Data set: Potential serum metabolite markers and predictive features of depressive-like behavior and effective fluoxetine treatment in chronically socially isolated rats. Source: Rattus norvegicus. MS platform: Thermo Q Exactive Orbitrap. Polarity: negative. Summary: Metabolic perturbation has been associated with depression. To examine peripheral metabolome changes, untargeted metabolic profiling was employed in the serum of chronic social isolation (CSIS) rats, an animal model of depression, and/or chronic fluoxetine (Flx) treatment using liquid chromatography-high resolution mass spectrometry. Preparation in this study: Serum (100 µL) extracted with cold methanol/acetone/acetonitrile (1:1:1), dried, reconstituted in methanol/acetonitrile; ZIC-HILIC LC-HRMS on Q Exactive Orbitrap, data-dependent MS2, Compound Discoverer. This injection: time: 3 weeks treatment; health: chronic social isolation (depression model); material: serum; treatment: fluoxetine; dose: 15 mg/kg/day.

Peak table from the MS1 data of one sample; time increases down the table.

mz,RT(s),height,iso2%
122.0342,1390,1.2e4,-
153.9010,1390,1.2e4,-
224.9264,1390,1.1e4,-
404.8459,1390,9.7e3,-
123.9032,1390,9.6e3,-
470.8539,1390,9.4e3,-
278.9808,1390,8.5e3,-
132.8691,1393,5.4e5,-
162.8401,1393,5.2e5,-
61.9882,1393,5.0e5,-
136.8643,1393,1.7e5,-
164.8370,1393,1.6e5,-
216.8945,1393,4.5e4,-
135.0771,1393,1.5e4,-
400.8872,1393,1.0e4,-
116.9658,1393,9.0e3,-
346.9681,1393,9.0e3,-
352.8533,1393,8.7e3,-
160.8430,1396,5.3e5,-
89.0478,1396,5.4e4,-
166.8341,1396,2.0e4,-
68.9958,1396,1.8e4,-
237.9036,1396,1.1e4,-
124.8869,1396,1.0e4,-
226.0654,1396,7.7e3,-
324.9239,1400,2.1e4,-
187.8431,1400,8.1e3,-
134.8663,1403,3.9e5,-
86.0002,1403,1.2e5,-
89.0029,1403,5.3e4,-
89.0157,1403,2.8e4,-
206.9732,1403,2.0e4,-
146.0259,1403,7.9e3,-
181.9314,1403,7.8e3,-
202.0422,1407,7.4e3,-
77.0157,1410,1.3e4,-
146.9400,1413,3.5e5,-
89.0279,1413,2.1e5,-
92.0382,1413,9.6e3,-
177.0129,1413,8.5e3,-
89.0033,1416,4.8e4,-
91.0293,1420,1.8e5,-
121.0308,1420,1.1e5,-
128.0462,1420,3.1e4,-
159.8705,1420,2.5e4,-
157.0516,1420,1.1e4,-
178.8161,1420,9.1e3,-
178.8441,1420,8.9e3,-
126.9372,1423,5.4e5,-
75.0090,1423,4.0e5,-
116.9085,1423,2.6e5,-
118.9054,1423,2.5e5,-
120.9025,1423,8.5e4,-
160.8979,1423,3.5e4,-
159.9803,1423,7.7e3,-
138.8613,1426,2.8e4,-
103.9530,1426,9.9e3,-
185.0827,1426,8.1e3,-
61.9882,1430,4.8e5,-
175.0062,1430,1.0e4,-
89.0279,1433,1.9e5,-
129.0570,1436,3.2e5,-
89.0473,1436,5.8e4,-
245.8746,1436,8.3e3,-
75.0089,1440,3.5e5,-
117.0571,1440,1.0e5,-
92.9755,1440,1.0e5,-
89.0334,1440,3.4e4,-
72.9932,1440,3.3e4,-
129.0206,1440,1.9e4,-
77.0157,1440,1.5e4,-
171.1036,1440,1.4e4,-
243.9680,1440,1.0e4,-
102.0289,1440,9.2e3,-
120.9025,1443,7.7e4,-
145.0518,1443,4.8e4,-
368.9499,1443,1.1e4,-
204.0485,1443,9.0e3,-
85.0299,1443,7.6e3,-
292.9866,1446,1.4e4,-
101.0254,1450,1.2e5,-
89.0157,1450,3.8e4,-
136.8732,1450,3.2e4,-
222.8917,1450,3.1e4,-
180.8629,1450,2.6e4,-
178.8659,1450,1.9e4,-
158.9295,1450,8.9e3,-
186.9153,1453,4.2e4,-
224.8887,1453,3.9e4,-
198.9232,1453,3.3e4,-
188.9124,1453,2.9e4,-
193.8401,1453,2.6e4,-
154.9339,1453,2.5e4,-
226.8863,1453,2.0e4,-
156.9306,1453,1.6e4,-
228.8839,1453,9.7e3,-
247.8717,1453,7.8e3,-
89.0224,1456,2.1e5,-
89.0346,1456,3.4e4,-
134.8764,1456,2.1e4,-
200.9202,1456,2.1e4,-
199.8501,1456,2.0e4,-
202.9191,1456,1.0e4,-
110.9442,1456,7.9e3,-
170.8342,1460,4.3e5,48
168.8372,1460,2.9e5,-
174.8295,1460,8.4e4,-
89.0163,1460,3.6e4,-
197.8528,1460,3.5e4,-
195.8558,1460,3.2e4,-
176.8270,1460,3.0e4,-
191.8433,1460,2.5e4,-
190.9109,1460,1.3e4,-
195.8378,1460,9.9e3,-
182.8604,1460,9.5e3,-
138.8704,1460,9.5e3,-
201.8488,1460,8.9e3,-
180.9245,1460,8.6e3,-
175.8291,1463,7.6e3,-
160.8430,1470,4.5e5,-
75.0090,1473,3.3e5,-
155.8753,1473,1.7e5,-
112.0530,1473,8.5e3,-
73.9707,1476,7.5e4,-
83.0255,1476,7.1e4,-
77.0155,1476,1.2e4,-
88.9888,1476,1.1e4,-
89.0029,1480,5.0e4,-
103.9529,1480,7.5e3,-
129.0570,1483,2.8e5,-
160.0228,1483,1.1e4,-
61.9883,1486,4.7e5,-
89.0158,1486,4.0e4,-
89.0350,1486,3.1e4,-
144.9929,1486,8.4e3,-
189.9323,1503,5.8e4,-
229.9526,1503,1.2e4,-
102.0289,1503,7.7e3,-
61.9883,1506,5.0e5,-
89.0279,1506,1.8e5,-
118.9054,1506,1.8e5,-
145.9428,1506,2.1e4,-
360.9739,1513,7.5e3,-
186.0464,1516,7.6e3,-
129.0570,1520,2.5e5,-
86.0002,1520,1.7e5,-
77.0157,1536,1.3e4,-
132.8693,1540,2.9e5,-
89.0475,1540,5.0e4,-
66.0097,1543,5.5e4,-
185.8461,1547,4.0e4,-
187.0427,1547,2.5e4,-
61.9882,1550,5.2e5,-
75.0089,1550,3.0e5,-
86.0001,1550,1.9e5,-
118.9054,1550,1.8e5,-
116.9084,1553,1.8e5,-
83.0255,1553,8.1e4,-
66.0097,1553,7.2e4,-
183.8490,1553,6.0e4,-
89.0346,1553,2.7e4,-
112.9910,1553,1.3e4,-
77.0157,1553,1.3e4,-
131.0725,1557,7.7e4,-
86.0002,1560,1.8e5,-
89.0160,1560,3.1e4,-
221.0127,1560,9.9e3,-
208.9350,1563,1.3e4,-
235.9538,1563,1.2e4,-
337.0127,1563,8.2e3,-
162.8329,1567,8.3e3,-
129.0570,1570,2.3e5,-
172.9586,1570,1.6e4,-
61.9883,1577,5.4e5,-
269.0253,1580,1.4e4,-
61.9883,1587,5.2e5,-
141.8691,1590,1.8e5,-
210.8678,1590,1.7e4,-
212.8648,1590,7.7e3,-
86.0002,1593,2.4e5,-
116.9085,1593,1.8e5,-
83.0255,1593,8.4e4,-
89.0476,1593,4.4e4,-
89.0032,1593,4.1e4,-
162.8329,1593,1.2e4,-
282.9576,1593,8.2e3,-
61.9882,1597,5.1e5,-
129.0570,1597,2.2e5,-
146.9842,1600,5.5e4,-
214.9710,1600,8.6e3,-
89.0341,1603,2.8e4,-
118.9054,1607,1.5e5,-
89.0023,1607,3.7e4,-
77.0156,1607,1.0e4,-
171.9479,1610,1.6e4,-
89.0422,1610,1.2e4,-
187.8430,1610,7.4e3,-
118.9054,1617,1.4e5,-
91.0293,1617,1.4e5,-
160.8359,1617,1.7e4,-
89.0431,1617,8.1e3,-
238.8585,1617,8.1e3,-
83.0255,1620,8.9e4,-
61.9882,1624,5.3e5,-
159.8796,1624,2.9e5,-
132.8690,1624,2.8e5,-
161.8767,1624,1.9e5,-
158.8477,1624,1.6e5,-
66.0097,1624,8.6e4,-
115.0414,1624,5.3e4,-
163.8738,1624,2.6e4,-
157.8842,1624,2.0e4,-
162.8332,1624,1.8e4,-
288.7664,1624,9.3e3,-
233.1548,1624,7.6e3,-
89.0029,1627,3.7e4,-
89.0153,1627,3.5e4,-
89.0481,1627,3.2e4,-
160.8376,1630,1.1e4,-
89.0186,1634,2.5e4,-
148.9811,1634,1.8e4,-
160.8500,1634,1.2e4,-
86.0002,1637,2.4e5,-
83.0255,1637,9.1e4,-
142.8696,1637,9.7e3,-
149.9981,1637,7.3e3,-
162.8473,1640,1.4e4,-
160.8521,1640,1.1e4,-
159.8796,1644,2.4e5,-
162.8335,1644,1.3e4,-
315.8331,1647,1.4e4,-
190.9503,1647,7.5e3,-
118.9054,1651,1.3e5,-
137.0256,1651,3.5e4,-
89.0344,1651,2.5e4,-
61.9882,1654,5.2e5,-
129.0570,1654,1.7e5,-
77.0155,1654,9.6e3,-
190.8593,1657,1.9e4,-
160.8801,1661,7.4e3,-
89.0370,1661,7.3e3,-
191.8559,1667,1.3e5,-
185.8664,1667,7.5e4,-
137.9063,1667,1.7e4,-
207.8373,1667,1.6e4,-
185.8965,1667,1.0e4,-
188.8954,1667,9.4e3,-
126.9373,1671,2.6e5,-
132.8692,1671,2.1e5,-
317.8301,1671,9.0e3,-
248.8872,1671,7.5e3,-
214.8806,1674,2.6e5,-
216.8771,1674,7.1e4,-
139.8740,1674,3.1e4,-
241.8992,1674,2.9e4,-
168.8879,1674,2.1e4,-
336.8586,1677,1.4e4,-
61.9883,1681,5.5e5,-
141.8691,1681,4.0e5,-
143.8662,1681,2.5e5,13
146.9398,1681,1.3e5,-
122.8955,1681,1.1e5,-
125.8744,1681,4.2e4,-
124.8924,1681,4.0e4,-
186.8983,1681,2.8e4,-
89.0341,1681,1.9e4,-
212.8852,1681,1.8e4,-
103.9213,1681,7.5e3,-
386.8409,1681,7.5e3,-
86.0002,1684,2.4e5,-
183.8987,1684,1.5e4,-
162.8477,1688,1.1e4,-
77.0157,1691,7.9e3,-
255.8223,1698,3.9e5,-
257.8193,1698,3.8e5,-
221.8428,1698,4.2e4,-
165.9069,1698,2.0e4,-
160.8361,1698,9.6e3,-
223.8398,1698,9.5e3,-
139.9042,1698,9.3e3,-
71.0139,1701,4.8e4,-
258.8188,1701,2.5e4,-
89.0347,1701,1.7e4,-
224.8274,1701,1.7e4,-
119.9483,1708,1.4e5,-
118.9054,1708,1.2e5,-
256.8220,1708,2.5e4,-
205.8402,1708,1.5e4,-
132.8691,1711,2.0e5,-
222.8302,1711,1.7e4,-
325.7324,1711,8.2e3,-
129.0571,1715,1.2e5,-
219.8458,1715,6.7e4,-
163.9092,1715,3.4e4,-
180.8797,1715,3.3e4,-
89.0029,1715,2.8e4,-
127.8715,1715,2.8e4,-
253.8269,1715,2.5e4,-
261.8130,1715,1.6e4,-
186.9152,1715,1.6e4,-
86.0002,1718,2.8e5,-
259.8160,1718,1.3e5,-
66.0097,1718,1.0e5,-
201.8028,1718,9.0e4,-
178.8813,1718,8.7e4,-
193.8161,1718,4.3e4,-
213.8898,1718,1.4e4,-
218.8767,1718,1.3e4,-
186.8649,1718,1.1e4,-
215.8866,1718,1.0e4,-
260.8158,1718,9.9e3,-
188.9135,1718,8.2e3,-
203.7996,1718,8.0e3,-
89.0067,1718,7.3e3,-
243.8993,1721,3.9e4,-
323.7355,1721,1.1e4,-
245.8947,1725,1.7e4,-
164.8400,1738,1.1e4,-
118.9054,1742,1.4e5,-
116.9085,1742,1.4e5,-
66.0097,1742,9.2e4,-
83.0255,1742,8.4e4,-
91.0294,1742,7.6e4,-
71.0139,1742,5.1e4,-
138.0320,1742,3.9e4,-
89.0021,1742,1.8e4,-
347.8606,1745,7.3e3,-
87.0094,1755,4.4e5,-
86.0002,1755,2.3e5,-
118.9054,1755,1.4e5,-
83.0255,1755,9.1e4,-
89.0223,1759,8.3e4,-
89.0346,1759,1.3e4,-
94.9258,1762,8.4e4,-
90.0283,1766,3.0e5,-
75.0089,1769,1.2e5,-
216.8811,1769,1.2e4,-
66.0097,1773,8.0e4,-
115.9221,1773,5.5e4,-
96.0099,1773,5.2e4,-
138.0320,1776,3.1e4,-
91.0043,1787,4.2e5,-
92.0351,1801,3.1e5,-
94.9259,1801,1.2e5,-
90.0284,1804,2.7e5,-
116.9085,1804,1.7e5,-
73.9707,1804,3.2e4,-
90.0284,1808,2.6e5,-
129.0573,1808,6.6e4,-
138.0320,1808,3.3e4,-
94.9258,1822,1.2e5,-
144.9246,1822,4.8e4,-
96.0099,1822,4.7e4,-
89.0475,1822,1.7e4,-
150.8877,1822,1.2e4,-
162.8405,1825,1.8e5,-
138.0320,1825,3.7e4,-
121.9454,1829,9.6e4,-
83.0255,1832,9.6e4,-
144.9245,1832,4.9e4,-
121.9454,1843,9.1e4,-
61.9895,1847,1.1e4,-
134.8962,1857,7.8e4,-
89.0224,1857,5.6e4,-
91.0043,1861,3.7e5,-
86.0001,1861,2.9e5,-
94.9258,1861,1.2e5,-
96.0099,1861,5.9e4,-
134.8959,1872,1.1e5,-
83.0255,1879,1.0e5,-
89.0341,1879,9.1e3,-
75.0090,1882,1.0e5,-
89.0025,1893,1.6e4,-
144.9246,1903,6.8e4,-
138.0320,1903,4.3e4,-
86.0002,1907,3.4e5,-
87.0094,1907,3.1e5,-
92.0352,1907,3.0e5,-
96.0099,1907,7.2e4,-
83.0255,1910,1.1e5,-
75.0089,1910,1.0e5,-
125.9301,1910,4.8e4,-
134.8962,1917,9.3e4,-
91.0043,1921,3.3e5,-
86.0001,1924,3.1e5,-
96.0099,1924,6.6e4,-
89.0026,1924,1.4e4,-
75.0090,1928,1.0e5,-
89.0480,1931,1.4e4,-
137.0257,1935,1.6e4,-
89.0467,1938,1.1e4,-
83.0255,1956,9.5e4,-
144.9246,1963,6.7e4,-
89.0029,1963,1.2e4,-
90.0284,1970,2.3e5,-
138.0320,1970,3.8e4,-
